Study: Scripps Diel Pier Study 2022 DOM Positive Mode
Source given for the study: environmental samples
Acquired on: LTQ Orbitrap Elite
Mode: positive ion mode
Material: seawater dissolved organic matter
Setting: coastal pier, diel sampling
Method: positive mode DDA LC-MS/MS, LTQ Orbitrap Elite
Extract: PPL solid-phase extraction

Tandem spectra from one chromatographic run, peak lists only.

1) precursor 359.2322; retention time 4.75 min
Large: 205.1329, 359.2345. Small: 96.0803, 107.0850, 122.0955, 133.1012, 135.0798, 136.1116, 149.0955, 152.1062, 160.1110, 161.0952, 164.1062, 176.1067, 178.1222, 188.1065, 196.1333, 223.1440, 225.1600, 251.1376, 264.1597, 299.1016, 312.1953, 315.2417, 330.2039, 341.1480, 341.2221, 342.2049.

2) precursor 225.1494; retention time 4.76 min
Large: 177.0695, 201.0694, 205.0644, 219.0800. Small: 200.0621, 213.0699.

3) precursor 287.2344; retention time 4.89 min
Large: 184.1691. Small: 227.1043.

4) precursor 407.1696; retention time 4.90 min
Large: 407.1724. Small: 69.0716, 109.8732, 135.0795, 139.0698, 149.0188, 161.0953, 185.1024, 318.9546, 389.1700, 389.2112, 394.0773.

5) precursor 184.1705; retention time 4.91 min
Large: 184.1690. Small: 110.0149, 126.0461, 127.1114, 136.0299, 150.0465, 160.0302.

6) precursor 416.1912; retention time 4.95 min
Large: 54.0019, 55.8945, 63.0271, 97.0307, 140.8551, 175.1111, 176.0340, 189.0873, 192.1375, 193.1218, 233.1162, 265.1988, 291.1953, 318.2788, 337.9590, 370.1740, 380.1538, 384.1479, 388.1822, 398.1628.

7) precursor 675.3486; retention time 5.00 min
Large: 176.1065, 601.3467, 675.3469. Small: 66.9271, 75.0379, 177.1104, 206.1167, 216.1016, 234.1121, 293.1493, 601.2180, 602.3496, 603.3538.

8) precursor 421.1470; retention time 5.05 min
Large: 421.1490. Small: 161.1283, 286.3441, 329.6634, 389.1729, 393.1693, 403.1866, 403.2588.

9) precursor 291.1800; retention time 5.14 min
Large: 203.1062, 217.0847, 217.1220, 231.1019, 233.0374, 245.1535, 249.1248, 261.0333, 263.0701, 263.1077, 263.1428, 267.0199, 268.0292, 271.0176, 273.1222, 273.1487, 276.1129, 279.0226, 281.0375, 285.0315, 289.0277. Small: 185.0372, 199.1110, 215.1070, 231.1383, 237.0540, 255.1383, 273.1853.

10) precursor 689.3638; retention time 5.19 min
Large: 190.1220, 615.3619, 689.3622. Small: 65.0444, 175.0641, 191.1271, 220.1324, 221.1368, 230.1187, 248.1272, 249.1315, 307.1645, 449.5315, 616.3635.

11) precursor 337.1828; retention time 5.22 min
Large: 295.1714, 337.1831. Small: 64.9601, 132.8675, 180.0622, 247.1913, 303.0247, 321.0122, 335.0140.

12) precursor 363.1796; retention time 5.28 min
Large: 87.0442, 269.1737, 303.1335, 303.1612, 317.1438, 331.1296, 335.1301, 335.1650, 345.1738, 345.2204. Small: 62.0086, 63.8899, 72.9873, 129.0685, 169.1915, 296.1397, 309.8212, 313.2193, 321.1479.

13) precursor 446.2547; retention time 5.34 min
Large: 446.2495. Small: 59.9187, 83.9156, 88.0748, 124.0869, 135.0510, 185.0394, 192.9956, 204.0431, 204.2269, 227.0183, 233.9209, 260.1282, 270.1162, 274.1080, 286.2849, 289.1786, 290.1024, 291.1071, 306.3585, 322.0749, 340.2265, 368.7882, 399.1486, 400.1540, 427.1439, 428.1445, 428.2455.

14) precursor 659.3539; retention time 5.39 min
Large: 176.1064, 585.3519, 659.3522. Small: 65.0384, 177.1117, 206.1175, 234.1107, 586.3557.

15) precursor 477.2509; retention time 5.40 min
Large: 53.0148, 53.0187, 53.0227, 55.0042, 60.9611, 93.9847, 96.9077, 105.9917, 125.0956, 177.9403, 309.1405, 326.2272, 397.2411, 413.1819, 433.2267, 439.5371, 459.2861, 459.3597.

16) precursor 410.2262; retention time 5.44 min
Large: 410.2266. Small: 133.1007, 154.0858, 208.1334, 310.1735, 372.2526, 373.2556.

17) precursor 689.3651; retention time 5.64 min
Large: 176.1067, 601.3472, 689.3629. Small: 177.1106, 206.1170, 234.1123, 519.2722, 602.3497.

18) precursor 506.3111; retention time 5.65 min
Large: 110.0958. Small: 103.9219, 150.9702, 177.0011, 272.1628, 327.9642, 343.6627, 348.2557, 355.9062, 380.7155, 488.3048.

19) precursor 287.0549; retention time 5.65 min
Large: 287.0562. Small: 147.0912, 227.1071.

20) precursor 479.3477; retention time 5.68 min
Large: 429.3098, 447.3206, 479.3493. Small: 170.1170, 184.1332, 203.1423, 208.1323, 210.1485, 228.1585, 430.2918.

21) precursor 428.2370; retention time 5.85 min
Large: 410.2264. Small: 428.2384.

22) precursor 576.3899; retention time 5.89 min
Large: 166.1219, 167.1258, 309.2231, 557.3583. Small: 62.0833, 63.9289, 74.8865, 75.8850, 90.1221, 127.9391, 129.8849, 133.0822, 165.0661, 249.0438, 289.0800, 308.2207, 338.1765, 357.0590, 389.0569, 420.0477, 435.0620, 474.2627, 533.9222, 539.3495, 543.1860, 572.6264.

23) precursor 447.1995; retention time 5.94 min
Large: 323.1090, 447.2008. Small: 145.1330, 184.1323, 305.0483, 410.1728, 411.1750, 429.3123.

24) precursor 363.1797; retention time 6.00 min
Large: 303.1583, 345.1688, 363.1834. Small: 149.0955, 153.0906, 243.1010, 243.1377, 245.1151, 257.1535, 261.1480, 285.1483, 287.1273, 299.1624, 301.1782, 303.1284, 313.1801, 317.1420, 317.1743, 321.1432, 327.1587, 345.1380, 345.2144.

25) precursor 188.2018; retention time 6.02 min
Large: 140.0617, 168.0567. Small: 139.0539, 163.0539, 164.0611, 166.0411, 167.0489, 176.0620, 182.0721, 184.0515, 185.0382.

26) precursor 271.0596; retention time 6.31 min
Large: 271.0591. Small: 251.0479, 259.0545.

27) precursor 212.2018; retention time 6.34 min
Large: 212.2004. Small: 155.1426.

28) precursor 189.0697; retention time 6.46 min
Large: 189.0697. Small: 169.0602.

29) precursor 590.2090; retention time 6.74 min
Large: 136.1115, 196.1326, 197.1359. Small: 137.1149, 166.1221, 178.1221, 590.2068.

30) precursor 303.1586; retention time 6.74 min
Large: 69.0331, 219.1009, 243.1371, 257.1530, 285.1483, 285.1833, 303.1606. Small: 149.0956, 151.0747, 161.0954, 171.0804, 173.0958, 175.1114, 177.0904, 187.1112, 199.1114, 215.1057, 215.1429, 225.1268, 229.1217, 239.1422, 243.1012, 245.1166, 257.1151, 261.1472, 267.1374, 267.1731, 271.1305.

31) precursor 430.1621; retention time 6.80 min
Large: 68.9424, 169.0163, 249.1300, 265.2102, 301.1980, 310.1166, 315.1083, 362.7058, 383.1517, 394.1782, 411.1802, 411.2646, 413.9374.

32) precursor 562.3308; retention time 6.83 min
Large: 544.3214, 562.3318. Small: 156.1015, 157.1051, 452.2734, 470.2829, 487.3003, 488.2945, 489.2967, 508.3009, 525.3122, 526.3104, 527.3133, 543.3255, 545.3235.

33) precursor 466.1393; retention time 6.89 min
Large: 81.0851, 93.0696, 107.0849, 129.0902, 132.0989, 147.0799, 157.1006, 159.0436, 163.0758, 163.1117, 167.0708, 171.1168, 189.1275, 199.1114, 201.1246, 219.0488, 268.1721, 301.1515, 327.1652, 409.3101, 421.2564, 429.1914, 433.1431, 433.1895, 447.2504, 448.2077, 448.2656, 453.1882.

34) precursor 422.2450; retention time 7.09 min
Large: 390.2184, 422.2453. Small: 146.0914, 354.2397.

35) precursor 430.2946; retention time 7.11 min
Large: 73.9947, 78.0673, 90.8939, 120.8925, 122.1064, 123.8365, 128.8902, 131.1525, 152.0305, 185.9913, 273.0949, 303.0884, 313.1228, 364.1599, 365.1479, 368.9683, 380.3849, 430.2906.

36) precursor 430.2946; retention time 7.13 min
Large: 96.0802, 112.0750, 133.0408, 430.2968. Small: 81.0330, 83.0485, 93.0689, 95.0485, 95.0848, 107.0851, 109.0643, 109.1007, 121.0642, 121.1002, 124.0748, 126.0909, 135.0798, 135.1161, 142.0854, 145.1005, 159.1159, 161.0358, 161.1316, 177.1269, 203.1423, 252.1584, 270.1704, 412.2838.

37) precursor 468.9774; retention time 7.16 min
Large: 468.9768. Small: 169.0129, 174.0672, 175.0748, 176.0784, 186.0156, 300.9714, 324.0619, 326.9506, 342.0725.

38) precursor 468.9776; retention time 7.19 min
Large: 468.9763. Small: 169.0127, 174.0670, 175.0747, 186.0153, 300.9711, 324.0623, 326.9503, 342.0719.

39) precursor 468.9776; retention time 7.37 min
Large: 468.9765. Small: 169.0127, 174.0671, 175.0748, 186.0154, 300.9710, 324.0615, 326.9501, 342.0722.

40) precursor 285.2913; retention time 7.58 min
Large: 240.2315, 285.2891. Small: 225.0908, 225.1275, 239.1426, 243.1372, 257.1526, 267.1377, 267.1746.

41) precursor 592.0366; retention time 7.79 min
Large: 258.1249, 372.1480, 374.1450, 592.0349. Small: 96.0802, 240.1140, 260.1216, 336.1714, 354.1373, 373.1517, 411.9802, 429.9900, 452.0733, 454.0710, 538.0482, 556.0686, 574.0252.

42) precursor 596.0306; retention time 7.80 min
Large: 258.1248, 260.1216, 372.1479, 373.1512, 374.1451, 375.1483, 376.1425, 596.0300. Small: 96.0802, 98.0959, 110.0960, 204.1378, 240.1144, 242.1112, 259.1286, 261.1255, 356.1346, 357.1380, 358.1321, 377.1453, 413.9782, 431.9883, 433.9853, 454.0706, 456.0685, 457.0718, 496.0955, 578.0192.

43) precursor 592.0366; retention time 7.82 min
Large: 258.1250, 372.1483, 374.1452, 592.0356. Small: 96.0804, 110.0959, 240.1151, 260.1219, 330.0572, 336.1718, 354.1379, 356.1361, 373.1522, 411.9803, 429.9909, 454.0718, 519.3129, 556.0699, 574.0244.

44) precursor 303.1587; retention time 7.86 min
Large: 243.1371, 245.1163, 261.1474, 303.1600. Small: 69.0331, 97.0642, 109.0642, 149.0956, 151.0748, 161.0955, 175.1112, 177.0536, 201.0904, 201.1262, 202.0981, 203.1060, 215.1057, 215.1426, 219.1008, 219.1366, 225.1267, 227.1060, 229.1216, 243.1027, 257.1529, 267.1375, 285.1491, 285.1834.

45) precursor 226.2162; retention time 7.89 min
Large: 226.0776, 226.2160. Small: 225.0666, 226.0455, 226.1333, 226.1647, 226.1755, 226.1882.

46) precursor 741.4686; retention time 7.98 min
Large: 681.4435, 741.4658. Small: 106.1254, 110.0450, 124.9844, 125.1526, 139.8744, 211.8554, 334.7833, 383.3256, 419.2057, 518.2797, 518.3633, 522.2825, 525.6508, 537.3419, 645.4302, 657.3502, 663.4337, 664.1197, 664.4453, 682.4482, 723.4537, 724.4666.

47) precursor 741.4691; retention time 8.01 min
Large: 741.4720. Small: 70.0274, 75.9030, 95.0490, 107.0853, 108.0578, 109.0647, 121.0643, 121.1011, 123.0799, 124.0251, 127.1314, 133.1005, 135.0799, 137.0952, 139.0387, 147.0800, 149.0958, 151.0754, 163.1116, 177.0917, 191.1442, 207.1385, 217.1215, 232.8641, 241.1228, 285.9215, 681.4542.

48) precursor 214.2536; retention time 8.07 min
Large: 213.0697, 214.0757, 214.2524. Small: 213.0334, 213.0398, 214.1256, 214.1583, 214.2158, 214.2226.

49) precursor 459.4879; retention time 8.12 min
Large: 52.9642, 71.0007, 71.0089, 71.9479, 72.9464, 84.9279, 183.1807, 211.7501, 290.2661, 341.6809, 363.0727.

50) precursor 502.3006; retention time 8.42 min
Large: 82.0648, 101.0592, 109.1005, 112.1111, 121.0639, 121.1014, 124.0758, 133.1006, 135.1164, 145.1002, 147.1154, 149.0950, 160.9893, 161.0959, 184.0727, 189.0895, 191.1066, 231.1033, 257.1150, 283.1346, 440.2788, 458.2924, 466.2241, 466.2986, 470.2163, 483.3668, 484.2362, 484.3065.

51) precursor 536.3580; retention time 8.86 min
Large: 104.1065, 132.1014, 536.3560. Small: 86.0960.
